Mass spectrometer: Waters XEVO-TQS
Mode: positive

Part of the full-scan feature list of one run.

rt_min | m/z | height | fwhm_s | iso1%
5.36 | 516.234 | 9.6e6 | 56 | -
5.36 | 687.203 | 8.7e6 | 10 | -
5.38 | 761.323 | 8.8e6 | 7 | -
5.38 | 490.181 | 8.7e6 | 6 | -
5.40 | 335.332 | 8.3e6 | 7 | -
5.42 | 686.627 | 1.1e7 | 99 | -
5.42 | 710.246 | 1.1e7 | 22 | -
5.42 | 534.285 | 9.4e6 | 14 | -
5.42 | 800.111 | 9.2e6 | 15 | -
5.42 | 306.204 | 9.1e6 | 18 | -
5.43 | 534.029 | 1.1e7 | 31 | -
5.43 | 833.394 | 1.0e7 | 5 | -
5.43 | 534.093 | 9.5e6 | 18 | -
5.43 | 709.925 | 8.9e6 | 6 | -
5.43 | 161.905 | 8.6e6 | 6 | -
5.45 | 578.260 | 1.0e7 | 22 | -
5.47 | 799.343 | 1.2e7 | 181 | -
5.47 | 401.843 | 1.1e7 | 16 | -
5.47 | 534.349 | 1.0e7 | 18 | -
5.47 | 388.656 | 1.0e7 | 14 | -
5.47 | 800.687 | 8.1e6 | 6 | -
5.49 | 686.563 | 1.1e7 | 34 | -
5.49 | 686.755 | 9.9e6 | 36 | -
5.50 | 709.990 | 1.0e7 | 41 | -
5.50 | 751.466 | 9.8e6 | 8 | -
5.50 | 387.760 | 9.6e6 | 11 | -
5.52 | 578.132 | 1.0e7 | 6 | -
5.56 | 800.047 | 9.9e6 | 8 | -
5.56 | 516.362 | 8.7e6 | 8 | -
5.56 | 709.798 | 8.0e6 | 10 | -
5.57 | 686.819 | 1.1e7 | 57 | -
5.59 | 799.279 | 1.2e7 | 189 | -
5.61 | 834.226 | 9.5e6 | 6 | -
5.63 | 709.925 | 1.1e7 | 11 | -
5.63 | 834.098 | 1.1e7 | 14 | -
5.63 | 267.474 | 9.7e6 | 20 | -
5.64 | 799.855 | 1.1e7 | 24 | -
5.64 | 533.965 | 9.7e6 | 6 | -
5.66 | 325.921 | 1.0e7 | 16 | -
5.66 | 270.226 | 1.0e7 | 32 | -
5.66 | 269.458 | 1.0e7 | 17 | -
5.68 | 799.407 | 1.2e7 | 192 | -
5.68 | 798.383 | 9.8e6 | 28 | -
5.70 | 798.447 | 1.2e7 | 179 | -
5.70 | 799.727 | 1.1e7 | 33 | -
5.70 | 686.883 | 1.1e7 | 66 | -
5.70 | 622.106 | 1.1e7 | 26 | -
5.72 | 799.215 | 1.2e7 | 238 | -
5.72 | 622.362 | 9.4e6 | 10 | -
5.73 | 610.265 | 1.1e7 | 48 | -
5.73 | 118.049 | 1.1e7 | 26 | -
5.73 | 117.793 | 1.1e7 | 8 | -
5.73 | 489.861 | 9.0e6 | 7 | -
5.75 | 578.452 | 1.0e7 | 12 | -
5.75 | 162.033 | 8.8e6 | 14 | -
5.79 | 687.075 | 1.1e7 | 60 | -
5.79 | 401.907 | 1.1e7 | 21 | -
5.79 | 800.047 | 9.6e6 | 16 | -
5.79 | 622.298 | 8.8e6 | 7 | -
5.80 | 487.813 | 9.8e6 | 32 | -
5.84 | 490.053 | 1.1e7 | 6 | -
5.84 | 331.555 | 1.1e7 | 25 | -
5.84 | 751.466 | 1.0e7 | 20 | -
5.86 | 833.394 | 1.2e7 | 70 | -
5.86 | 139.817 | 9.5e6 | 10 | -
5.86 | 666.016 | 9.2e6 | 11 | -
5.87 | 609.561 | 1.1e7 | 87 | -
5.87 | 834.098 | 1.1e7 | 47 | -
5.89 | 710.054 | 1.1e7 | 8 | -
5.89 | 534.285 | 1.1e7 | 24 | -
5.89 | 710.118 | 1.1e7 | 51 | -
5.89 | 622.362 | 9.8e6 | 13 | -
5.89 | 621.850 | 9.0e6 | 12 | -
5.91 | 609.689 | 1.2e7 | 140 | -
5.91 | 799.599 | 1.2e7 | 59 | -
5.91 | 799.919 | 1.1e7 | 43 | -
5.91 | 577.876 | 1.0e7 | 14 | -
5.91 | 686.755 | 1.0e7 | 21 | -
5.93 | 761.259 | 1.1e7 | 109 | -
5.93 | 799.471 | 1.1e7 | 50 | -
5.93 | 686.819 | 1.1e7 | 40 | -
5.93 | 577.812 | 9.2e6 | 15 | -
5.94 | 710.182 | 1.1e7 | 24 | -
5.94 | 534.221 | 1.0e7 | 29 | -
5.96 | 709.925 | 1.0e7 | 14 | -
5.96 | 334.820 | 9.8e6 | 15 | -
6.00 | 305.948 | 8.8e6 | 5 | -
6.02 | 402.483 | 1.2e7 | 140 | -
6.02 | 799.983 | 1.1e7 | 156 | -
6.02 | 666.272 | 1.1e7 | 14 | -
6.03 | 117.857 | 1.1e7 | 22 | -
6.03 | 834.162 | 1.0e7 | 17 | -
6.03 | 621.914 | 9.8e6 | 22 | -
6.05 | 833.266 | 1.2e7 | 139 | -
6.05 | 515.978 | 1.0e7 | 7 | -
6.05 | 306.204 | 9.4e6 | 8 | -
6.07 | 833.778 | 1.2e7 | 108 | -
6.10 | 490.117 | 9.9e6 | 7 | -
6.10 | 578.452 | 9.6e6 | 4 | -
6.12 | 710.310 | 1.1e7 | 19 | -
6.12 | 250.829 | 9.3e6 | 10 | -
6.14 | 752.042 | 1.2e7 | 16 | -
6.14 | 622.106 | 1.0e7 | 10 | -
6.16 | 459.839 | 9.4e6 | 15 | -
6.21 | 401.907 | 1.2e7 | 23 | -
6.21 | 270.226 | 1.1e7 | 10 | -
6.21 | 833.650 | 1.1e7 | 74 | -
6.21 | 253.005 | 8.9e6 | 15 | -
6.23 | 751.466 | 1.1e7 | 32 | -
6.23 | 761.323 | 1.1e7 | 23 | -
6.24 | 117.921 | 1.1e7 | 30 | -
6.24 | 534.093 | 1.1e7 | 24 | -
6.26 | 686.563 | 1.2e7 | 74 | -
6.26 | 268.498 | 1.1e7 | 18 | -
6.26 | 117.857 | 1.0e7 | 6 | -
6.26 | 490.309 | 1.0e7 | 17 | -
6.26 | 622.426 | 9.0e6 | 12 | -
6.28 | 799.791 | 1.1e7 | 80 | -
6.28 | 752.106 | 9.9e6 | 11 | -
6.30 | 490.053 | 1.2e7 | 21 | -
6.30 | 622.362 | 9.8e6 | 11 | -
6.31 | 334.820 | 1.1e7 | 8 | -
6.31 | 686.755 | 1.0e7 | 16 | -
6.31 | 117.793 | 1.0e7 | 24 | -
6.33 | 709.925 | 1.2e7 | 15 | -
6.33 | 686.691 | 1.1e7 | 57 | -
6.33 | 622.298 | 1.0e7 | 36 | -
6.33 | 325.921 | 1.0e7 | 15 | -
6.33 | 161.969 | 9.7e6 | 21 | -
6.33 | 710.246 | 9.5e6 | 15 | -
6.33 | 162.097 | 9.5e6 | 7 | -
6.33 | 709.862 | 9.4e6 | 8 | -
6.35 | 833.842 | 1.2e7 | 126 | -
6.35 | 833.970 | 1.1e7 | 124 | -
6.35 | 751.530 | 1.1e7 | 20 | -
6.35 | 761.387 | 1.0e7 | 7 | -
6.37 | 515.978 | 1.1e7 | 6 | -
6.37 | 250.765 | 1.0e7 | 16 | -
6.39 | 489.861 | 9.7e6 | 16 | -
6.44 | 267.474 | 1.1e7 | 6 | -
6.46 | 687.011 | 1.2e7 | 43 | -
6.47 | 833.202 | 1.2e7 | 77 | -
6.47 | 490.053 | 9.7e6 | 11 | -
6.49 | 833.458 | 1.2e7 | 164 | -
6.49 | 666.208 | 1.0e7 | 11 | -
6.49 | 666.080 | 9.4e6 | 7 | -
6.49 | 270.226 | 9.2e6 | 8 | -
6.51 | 178.550 | 1.2e7 | 18 | -
6.53 | 331.555 | 1.1e7 | 21 | -
6.53 | 761.387 | 9.4e6 | 6 | -
6.54 | 833.714 | 1.2e7 | 120 | -
6.54 | 621.978 | 1.1e7 | 35 | -
6.54 | 752.042 | 1.0e7 | 7 | -
6.56 | 799.919 | 9.6e6 | 10 | -
6.56 | 710.310 | 9.1e6 | 7 | -
6.60 | 267.538 | 1.1e7 | 35 | -
6.60 | 686.755 | 1.0e7 | 41 | -
6.60 | 401.843 | 9.8e6 | 13 | -
6.61 | 834.162 | 1.1e7 | 14 | -
6.61 | 834.098 | 1.1e7 | 6 | -
6.65 | 686.883 | 1.2e7 | 48 | -
6.65 | 686.819 | 1.1e7 | 18 | -
6.67 | 609.561 | 1.0e7 | 20 | -
6.69 | 751.786 | 1.2e7 | 183 | -
6.70 | 687.011 | 1.1e7 | 22 | -
6.72 | 686.691 | 1.0e7 | 16 | -
6.72 | 799.535 | 9.7e6 | 4 | -
6.72 | 709.798 | 9.4e6 | 8 | -
6.72 | 490.373 | 8.9e6 | 5 | -
6.76 | 833.330 | 1.1e7 | 137 | -
6.76 | 251.085 | 1.0e7 | 11 | -
6.77 | 117.793 | 1.2e7 | 6 | -
6.77 | 490.053 | 1.1e7 | 7 | -
6.77 | 622.426 | 1.0e7 | 15 | -
6.79 | 270.226 | 1.0e7 | 14 | -
6.79 | 610.265 | 9.9e6 | 16 | -
6.81 | 180.599 | 9.1e6 | 17 | -
6.83 | 117.729 | 1.1e7 | 24 | -
6.83 | 710.246 | 1.1e7 | 25 | -
6.83 | 752.106 | 9.7e6 | 16 | -
6.83 | 269.458 | 9.7e6 | 7 | -
6.84 | 334.820 | 8.8e6 | 12 | -
6.86 | 834.098 | 9.1e6 | 8 | -
6.88 | 268.434 | 1.2e7 | 29 | -
6.88 | 387.824 | 1.1e7 | 42 | -
6.88 | 268.498 | 1.1e7 | 22 | -
6.88 | 751.594 | 1.1e7 | 166 | -
6.88 | 325.921 | 1.1e7 | 18 | -
6.91 | 686.627 | 1.1e7 | 18 | -
6.91 | 686.819 | 1.0e7 | 14 | -
6.91 | 798.383 | 1.0e7 | 26 | -
6.91 | 401.843 | 9.4e6 | 13 | -
6.95 | 178.550 | 1.1e7 | 12 | -
6.99 | 161.841 | 1.0e7 | 24 | -
7.00 | 118.369 | 9.4e6 | 10 | -
7.00 | 446.141 | 9.1e6 | 6 | -
7.04 | 621.786 | 1.2e7 | 16 | -
7.04 | 751.914 | 1.1e7 | 101 | -
7.06 | 401.907 | 1.1e7 | 163 | -
7.07 | 622.490 | 9.5e6 | 16 | -
